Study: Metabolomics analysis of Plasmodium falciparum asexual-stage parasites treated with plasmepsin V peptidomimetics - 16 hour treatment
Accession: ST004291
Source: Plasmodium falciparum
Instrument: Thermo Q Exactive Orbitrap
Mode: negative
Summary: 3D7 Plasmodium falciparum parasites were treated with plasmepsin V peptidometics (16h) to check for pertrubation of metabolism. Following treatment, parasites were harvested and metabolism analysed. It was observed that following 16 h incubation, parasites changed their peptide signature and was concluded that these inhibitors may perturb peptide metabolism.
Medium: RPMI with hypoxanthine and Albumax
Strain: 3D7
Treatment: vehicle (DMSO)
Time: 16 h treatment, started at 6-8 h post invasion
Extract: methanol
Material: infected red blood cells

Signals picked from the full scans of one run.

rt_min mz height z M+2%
7.96 875.687 1.6e5 - -
7.96 122.986 1.3e5 - -
7.97 186.972 1.9e5 - -
7.97 206.930 9.9e4 - -
7.99 732.095 2.3e5 - -
7.99 769.771 1.2e5 - -
7.99 486.855 7.9e4 - -
7.99 762.485 7.9e4 - -
7.99 1120.631 5.0e4 - -
8.00 983.675 2.0e5 - -
8.00 125.900 1.2e5 - -
8.00 758.776 1.1e5 - -
8.00 91.639 9.9e4 - -
8.00 822.755 8.9e4 - -
8.02 860.050 1.8e5 - -
8.02 950.692 1.8e5 - -
8.02 487.305 1.1e5 - -
8.02 719.097 4.7e4 - -
8.03 601.806 2.0e5 - -
8.03 228.894 1.9e5 - -
8.03 123.902 1.8e5 - -
8.03 122.953 1.4e5 - -
8.03 400.815 8.9e4 - -
8.03 939.707 8.6e4 - -
8.03 334.830 5.5e4 - -
8.03 206.918 5.0e4 - -
8.05 507.835 2.6e5 - -
8.05 473.860 1.7e5 - -
8.05 495.842 1.7e5 - -
8.05 719.765 1.4e5 - -
8.05 667.925 1.3e5 - -
8.05 146.980 1.3e5 - -
8.05 792.247 1.2e5 - -
8.05 1142.616 9.3e4 - -
8.05 579.275 4.9e4 - -
8.06 420.877 1.4e5 - -
8.06 119.050 4.6e4 - -
8.08 643.799 1.5e5 - -
8.08 895.369 1.3e5 - -
8.08 633.298 1.1e5 - -
8.08 813.736 1.0e5 - -
8.08 294.949 9.8e4 - -
8.08 864.724 8.6e4 - -
8.08 506.803 5.9e4 - -
8.08 400.782 5.0e4 - -
8.10 767.417 2.1e5 - -
8.10 686.281 1.5e5 - -
8.10 966.016 1.4e5 - -
8.10 648.121 9.1e4 - -
8.11 666.281 1.4e5 - -
8.11 1071.978 5.4e4 - -
8.13 610.826 1.9e5 - -
8.13 143.035 9.4e4 - -
8.14 431.868 2.6e5 - -
8.14 188.925 2.5e5 - -
8.14 442.864 1.6e5 - -
8.14 557.843 1.2e5 - -
8.14 747.790 1.2e5 - -
8.14 357.907 9.4e4 - -
8.14 381.203 5.2e4 - -
8.16 568.834 2.3e5 - -
8.16 758.780 1.1e5 - -
8.16 163.994 5.0e4 - -
8.17 122.959 1.5e5 - -
8.17 537.833 1.5e5 - -
8.17 325.904 1.4e5 - -
8.17 524.869 1.1e5 - -
8.19 739.764 8.2e4 - -
8.19 225.173 5.5e4 - -
8.19 845.229 5.3e4 - -
8.21 789.406 2.3e5 - -
8.21 754.086 2.1e5 - -
8.21 707.772 1.3e5 - -
8.21 783.465 8.4e4 - -
8.22 580.314 1.4e5 - -
8.22 760.756 1.4e5 - -
8.22 225.149 6.2e4 - -
8.22 437.978 5.1e4 - -
8.22 825.228 5.0e4 - -
8.24 188.954 2.4e5 - -
8.24 245.130 2.4e5 - -
8.24 122.977 1.5e5 - -
8.24 970.691 1.4e5 - -
8.24 332.013 1.3e5 - -
8.24 800.773 8.6e4 - -
8.24 227.202 4.9e4 - -
8.24 298.190 4.7e4 - -
8.25 124.972 2.3e5 - -
8.25 621.816 2.0e5 - -
8.25 270.038 1.4e5 - -
8.25 813.737 9.2e4 - -
8.27 226.049 1.5e5 - -
8.27 515.850 1.4e5 - -
8.27 269.928 9.6e4 - -
8.27 557.295 8.6e4 - -
8.27 124.002 4.6e4 - -
8.29 188.922 2.8e5 - -
8.29 122.950 1.3e5 - -
8.29 397.985 9.2e4 - -
8.29 767.753 4.9e4 - -
8.30 696.778 2.6e5 - -
8.30 122.984 1.8e5 - -
8.30 100.997 1.4e5 - -
8.30 100.972 9.5e4 - -
8.30 351.094 5.1e4 - -
8.32 310.031 1.4e5 - -
8.32 294.938 1.2e5 - -
8.32 979.344 9.3e4 - -
8.33 732.095 1.9e5 - -
8.33 866.719 1.1e5 - -
8.33 966.014 8.8e4 - -
8.33 206.986 7.6e4 - -
8.33 162.967 5.5e4 - -
8.35 802.743 2.8e5 - -
8.35 163.964 1.3e5 - -
8.35 294.179 8.8e4 - -
8.35 762.485 5.2e4 - -
8.36 188.911 2.3e5 - -
8.36 228.895 2.1e5 - -
8.36 178.051 2.1e5 - -
8.36 122.953 1.7e5 - -
8.36 221.082 1.6e5 - -
8.36 100.975 1.2e5 - -
8.36 855.730 1.0e5 - -
8.36 144.955 8.6e4 - -
8.36 730.786 8.3e4 - -
8.36 506.793 5.6e4 - -
8.38 122.958 1.6e5 - -
8.39 944.026 7.7e4 - -
8.39 130.087 5.2e4 - -
8.41 601.806 1.8e5 - -
8.41 347.909 5.1e4 - -
8.43 188.957 2.9e5 - -
8.43 122.976 1.4e5 - -
8.43 886.728 1.3e5 - -
8.43 100.993 9.8e4 - -
8.44 877.710 2.5e5 - -
8.44 727.780 1.4e5 - -
8.44 273.925 1.3e5 - -
8.46 679.505 8.9e4 - -
8.46 792.246 8.6e4 - -
8.49 339.200 7.0e4 - -
8.49 599.833 5.2e4 - -
8.49 183.984 4.9e4 - -
8.50 368.884 1.9e5 - -
8.50 694.808 9.2e4 - -
8.52 94.981 2.2e5 - -
8.52 314.919 1.8e5 - -
8.52 122.977 1.4e5 - -
8.52 652.818 1.3e5 - -
8.52 325.904 1.2e5 - -
8.54 674.800 1.4e5 - -
8.54 686.781 1.1e5 - -
8.54 1142.617 1.0e5 - -
8.54 783.464 1.0e5 - -
8.54 294.877 7.2e4 - -
8.54 129.092 5.1e4 - -
8.55 228.889 2.1e5 - -
8.55 122.950 1.8e5 - -
8.55 294.869 1.4e5 - -
8.55 100.973 1.2e5 - -
8.55 813.737 9.0e4 - -
8.55 162.967 5.3e4 - -
8.55 171.139 4.5e4 - -
8.57 188.907 2.6e5 - -
8.57 860.049 2.1e5 - -
8.57 188.967 1.9e5 - -
8.57 116.929 1.8e5 - -
8.57 1098.656 1.8e5 - -
8.57 485.854 1.2e5 - -
8.57 719.765 1.1e5 - -
8.57 580.815 8.6e4 - -
8.58 122.983 1.5e5 - -
8.58 515.850 1.4e5 - -
8.58 614.802 1.2e5 - -
8.58 747.788 1.1e5 - -
8.58 441.891 7.2e4 - -
8.58 557.295 4.9e4 - -
8.58 842.762 4.5e4 - -
8.60 526.833 2.6e5 - -
8.60 845.230 4.5e4 - -
8.62 295.406 2.8e5 - -
8.62 168.962 1.5e5 - -
8.62 643.798 1.4e5 - -
8.62 100.998 1.1e5 - -
8.62 249.055 5.1e4 - -
8.63 228.894 2.7e5 - -
8.63 122.953 1.9e5 - -
8.63 100.974 1.5e5 - -
8.63 122.986 1.3e5 - -
8.63 833.744 1.2e5 - -
8.63 256.236 8.2e4 - -
8.65 441.864 2.2e5 - -
8.65 119.050 4.5e4 - -
8.66 716.792 1.2e5 - -
8.66 855.728 1.1e5 - -
8.66 705.799 1.1e5 - -
8.66 100.979 1.1e5 - -
8.66 141.982 1.0e5 - -
8.66 736.800 9.8e4 - -
8.66 164.965 8.9e4 - -
8.66 580.315 8.3e4 - -
8.66 1049.987 4.7e4 - -
8.68 895.369 1.3e5 - -
8.68 495.293 1.2e5 - -
8.69 94.981 2.4e5 - -
8.69 122.958 1.5e5 - -
8.69 686.280 1.2e5 - -
8.69 939.705 4.9e4 - -
8.71 931.694 1.5e5 - -
8.71 769.774 8.7e4 - -
8.71 347.908 5.6e4 - -
8.71 746.757 5.2e4 - -
8.71 163.994 4.9e4 - -
8.72 228.913 1.7e5 - -
8.72 228.969 1.1e5 - -
8.72 966.016 1.1e5 - -
8.72 944.025 1.0e5 - -
8.74 100.002 1.5e5 - -
8.74 641.826 4.8e4 - -
8.76 101.989 2.1e5 - -
8.76 122.977 1.7e5 - -
8.76 772.749 8.6e4 - -
8.77 864.722 8.1e4 - -
8.79 780.762 1.3e5 - -
8.79 719.099 8.6e4 - -
8.79 822.754 8.6e4 - -
8.80 188.916 1.5e5 - -
8.80 188.973 1.5e5 - -
8.80 228.977 1.4e5 - -
8.80 228.901 1.3e5 - -
8.80 758.779 1.2e5 - -
8.80 613.300 1.1e5 - -
8.80 702.792 7.0e4 - -
8.80 811.762 4.6e4 - -
8.82 145.979 1.9e5 - -
8.82 1003.672 1.5e5 - -
8.82 1089.638 9.4e4 - -
8.82 100.974 8.1e4 - -
8.82 294.847 4.7e4 - -
8.84 206.916 7.6e4 - -
8.85 537.832 1.7e5 - -
8.87 979.346 9.6e4 - -
8.87 667.422 7.5e4 - -
8.88 360.128 1.4e5 - -
8.88 294.869 1.3e5 - -
8.88 100.979 1.2e5 - -
8.88 294.180 9.3e4 - -
8.88 898.212 4.7e4 - -
8.90 122.977 1.4e5 - -
8.90 749.765 1.3e5 - -
8.90 381.107 1.1e5 - -
8.90 875.684 6.9e4 - -
8.91 102.990 1.5e5 - -
8.91 663.807 1.1e5 - -
8.93 188.906 2.1e5 - -
8.93 228.888 1.8e5 - -
8.93 873.384 1.4e5 - -
8.93 168.962 1.4e5 - -
8.93 206.913 8.5e4 - -
8.93 599.834 7.9e4 - -
8.93 1049.986 7.6e4 - -
8.93 225.173 5.0e4 - -
8.95 719.264 9.6e4 - -
8.95 403.089 4.8e4 - -
8.96 179.561 1.2e5 - -
8.96 800.772 1.2e5 - -
8.96 666.781 8.2e4 - -
8.96 130.088 6.6e4 - -
8.98 767.417 1.9e5 - -
8.98 860.049 1.5e5 - -
8.98 122.954 1.4e5 - -
8.98 272.019 9.4e4 - -
8.98 855.729 8.8e4 - -
8.98 417.976 6.4e4 - -
8.99 897.709 2.5e5 - -
8.99 188.967 2.4e5 - -
8.99 228.969 1.9e5 - -
8.99 707.772 1.4e5 - -
8.99 100.997 1.3e5 - -
8.99 972.684 9.9e4 - -
8.99 294.958 9.8e4 - -
8.99 206.982 9.5e4 - -
8.99 652.816 8.4e4 - -
8.99 294.840 8.2e4 - -
8.99 648.119 6.8e4 - -
8.99 325.904 4.7e4 - -
8.99 144.955 4.6e4 - -
9.01 343.073 1.5e5 - -
9.02 732.095 2.0e5 - -
9.02 838.060 1.4e5 - -
9.02 633.298 8.9e4 - -
9.02 206.930 8.4e4 - -
9.02 357.908 4.8e4 - -
9.04 736.800 1.0e5 - -
9.04 679.506 8.5e4 - -
9.06 769.773 9.2e4 - -
9.06 864.727 9.2e4 - -
9.06 231.044 7.0e4 - -
9.07 760.756 1.4e5 - -
9.07 294.869 1.2e5 - -
9.07 710.119 9.7e4 - -
9.07 824.648 4.6e4 - -
9.09 866.720 1.0e5 - -
9.09 105.936 9.0e4 - -
9.10 944.025 1.1e5 - -
9.10 261.918 7.0e4 - -
9.12 122.977 1.4e5 - -
9.12 557.842 8.6e4 - -
9.13 134.047 1.3e5 - -
9.13 1001.332 1.1e5 - -
9.13 739.261 1.1e5 - -
9.13 142.982 9.3e4 - -
9.13 290.030 9.0e4 - -
9.13 792.246 7.5e4 - -
9.13 727.780 5.9e4 - -
9.15 683.441 2.9e5 - -
9.15 716.793 1.1e5 - -
9.15 121.030 7.7e4 - -
9.18 122.958 1.3e5 - -
9.18 686.781 7.2e4 - -
9.18 171.139 7.1e4 - -
9.18 294.877 6.5e4 - -
9.20 950.692 2.0e5 - -
9.20 749.764 9.8e4 - -
9.20 124.002 7.6e4 - -
9.21 767.417 2.2e5 - -
9.21 760.755 1.4e5 - -
9.21 873.381 1.3e5 - -
9.21 100.972 1.0e5 - -
9.21 269.928 7.8e4 - -
9.21 878.213 7.6e4 - -
9.21 547.827 7.6e4 - -
9.21 294.959 7.0e4 - -
9.23 188.968 1.9e5 - -
9.23 188.906 1.8e5 - -
9.23 789.407 1.7e5 - -
9.23 122.983 1.4e5 - -
9.23 228.970 1.3e5 - -
9.23 122.950 1.2e5 - -
9.23 377.983 1.1e5 - -
9.23 979.343 1.1e5 - -
9.23 666.281 1.1e5 - -
9.23 1142.621 1.1e5 - -
9.23 845.230 1.0e5 - -
9.23 100.997 9.7e4 - -
9.23 225.149 5.0e4 - -
9.24 301.141 1.3e5 - -
9.24 822.755 1.1e5 - -
9.24 163.964 1.0e5 - -
9.24 560.317 9.0e4 - -
9.24 864.736 8.6e4 - -
9.24 825.229 8.4e4 - -
9.26 724.775 7.8e4 - -
9.26 739.762 6.8e4 - -
9.28 188.911 1.7e5 - -
9.28 813.736 1.1e5 - -
9.28 686.281 9.9e4 - -
9.28 730.787 8.8e4 - -
9.28 736.799 8.3e4 - -
9.28 961.692 7.7e4 - -
9.28 294.967 7.3e4 - -
9.31 228.894 1.3e5 - -
9.31 188.962 1.2e5 - -
9.31 122.977 1.2e5 - -
9.31 122.953 1.2e5 - -
9.31 290.029 1.2e5 - -
9.31 580.315 1.0e5 - -
9.31 1071.978 9.1e4 - -
9.31 212.075 7.6e4 - -
9.32 895.369 1.3e5 - -
9.32 683.775 6.8e4 - -
9.34 219.045 2.2e5 - -
9.36 772.746 8.6e4 - -
9.37 289.141 1.0e5 - -
9.37 666.782 1.0e5 - -
9.37 732.760 5.8e4 - -
9.39 966.014 8.9e4 - -
9.39 334.855 6.9e4 - -
9.40 719.766 9.7e4 - -
9.40 979.345 8.9e4 - -
9.40 274.926 7.2e4 - -
9.43 312.011 1.7e5 - -
9.43 122.959 1.4e5 - -
9.43 747.786 1.1e5 - -
9.45 188.968 2.2e5 - -
9.45 228.970 1.8e5 - -
9.45 188.906 1.6e5 - -
9.45 228.888 1.2e5 - -
9.45 122.950 1.2e5 - -
9.45 228.901 1.2e5 - -
9.45 100.997 1.2e5 - -
9.45 780.761 8.8e4 - -
9.45 163.994 6.6e4 - -
9.47 758.779 1.2e5 - -
9.47 633.300 7.7e4 - -
9.47 144.987 5.2e4 - -
9.48 705.800 1.1e5 - -
9.48 441.891 6.0e4 - -
9.48 686.781 5.8e4 - -
